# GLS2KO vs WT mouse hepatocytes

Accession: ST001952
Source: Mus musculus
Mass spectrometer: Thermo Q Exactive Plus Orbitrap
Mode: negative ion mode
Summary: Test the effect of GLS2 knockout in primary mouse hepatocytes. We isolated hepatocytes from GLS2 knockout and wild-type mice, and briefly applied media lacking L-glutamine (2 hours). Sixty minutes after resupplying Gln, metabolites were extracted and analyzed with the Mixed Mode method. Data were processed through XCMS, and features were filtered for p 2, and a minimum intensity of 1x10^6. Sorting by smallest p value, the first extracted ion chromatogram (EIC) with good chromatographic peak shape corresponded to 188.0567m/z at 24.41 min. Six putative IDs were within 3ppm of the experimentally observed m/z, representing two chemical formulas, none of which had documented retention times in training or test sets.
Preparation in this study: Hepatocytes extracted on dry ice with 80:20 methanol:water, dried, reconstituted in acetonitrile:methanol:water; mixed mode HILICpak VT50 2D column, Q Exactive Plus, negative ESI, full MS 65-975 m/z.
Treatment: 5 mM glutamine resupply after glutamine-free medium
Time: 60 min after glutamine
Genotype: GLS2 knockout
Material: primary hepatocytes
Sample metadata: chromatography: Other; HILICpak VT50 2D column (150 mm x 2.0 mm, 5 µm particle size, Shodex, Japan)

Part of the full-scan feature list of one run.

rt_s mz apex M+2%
1271 126.8587 5.9e4 -
1273 126.7593 2.4e5 -
1273 126.7604 6.6e4 -
1273 344.0334 3.9e4 -
1276 126.2137 5.6e4 -
1277 128.0354 2.0e5 -
1277 144.0668 1.9e5 -
1277 396.0472 1.7e5 -
1277 134.0474 1.2e5 -
1277 455.9721 1.2e5 -
1277 119.0353 1.0e5 -
1277 126.8591 5.0e4 -
1277 613.1644 4.3e4 -
1277 657.1277 3.8e4 -
1278 126.9252 7.1e4 -
1278 159.0109 5.6e4 -
1278 126.8853 7.9e4 -
1280 126.8854 9.9e4 -
1280 126.9246 9.6e4 -
1281 165.0196 5.5e4 -
1283 91.0039 2.8e5 -
1283 308.0731 1.8e5 -
1283 161.0458 1.2e5 -
1283 126.9256 8.6e4 -
1283 145.0509 5.6e4 -
1283 188.9058 5.2e4 -
1283 117.0004 4.5e4 -
1284 635.1461 8.9e4 10
1284 126.2143 4.4e4 -
1285 131.0352 5.7e4 -
1286 126.9263 4.6e4 -
1287 72.9933 1.2e5 -
1287 126.8859 5.6e4 -
1288 126.7590 3.0e5 -
1289 127.6029 3.8e4 -
1291 128.0354 2.2e5 -
1291 126.8850 6.2e4 -
1291 102.9570 4.5e4 -
1292 145.0621 1.3e5 -
1293 126.9516 4.9e4 -
1297 127.0510 9.2e4 -
1297 101.0245 7.8e4 -
1297 126.8588 6.1e4 -
1298 98.8486 5.3e4 -
1300 89.0246 6.3e4 -
1302 126.2136 5.8e4 -
1304 83.0253 1.5e5 -
1304 69.0096 6.6e4 -
1304 126.9513 5.0e4 -
1304 89.0246 9.3e4 -
1305 101.0246 1.0e5 -
1305 72.9933 9.4e4 -
1305 85.0045 8.3e4 -
1305 126.2140 6.4e4 -
1305 126.9522 5.4e4 -
1306 126.9240 3.8e4 -
1307 126.9254 9.1e4 -
1307 126.9516 5.3e4 -
1308 203.0678 8.9e4 -
1308 126.7604 6.0e4 -
1308 225.0498 4.6e4 -
1308 185.0572 4.3e4 -
1309 126.8855 8.1e4 -
1309 126.9244 6.5e4 -
1309 99.0497 6.0e4 -
1309 75.0752 3.8e4 -
1313 126.9253 8.2e4 -
1313 98.8485 5.3e4 -
1313 76.0123 4.6e4 -
1313 126.7593 2.7e5 -
1315 126.8853 6.3e4 -
1316 126.9261 6.4e4 -
1321 140.0121 9.8e4 -
1321 292.7738 9.7e4 -
1321 126.2134 4.9e4 -
1322 250.8408 1.6e5 -
1322 262.8803 5.3e4 -
1322 264.8177 4.8e4 -
1324 224.9035 1.0e5 -
1324 310.0528 5.3e4 -
1324 323.9723 5.2e4 -
1324 184.8640 4.5e4 -
1324 211.8831 7.2e4 -
1324 316.9488 5.4e4 -
1325 127.0517 2.2e5 -
1325 126.7600 1.6e5 -
1325 142.9964 1.1e5 -
1325 126.2140 5.6e4 -
1327 127.0516 1.3e5 -
1328 248.9609 1.1e5 -
1330 160.0618 1.8e5 -
1331 372.9373 2.4e5 -
1331 246.8643 1.7e5 -
1331 119.0353 1.3e5 -
1331 72.9933 1.0e5 -
1331 254.9269 7.1e4 -
1331 232.9449 6.1e4 -
1331 294.0366 4.6e4 -
1331 75.0752 4.5e4 -
1331 74.9425 4.4e4 -
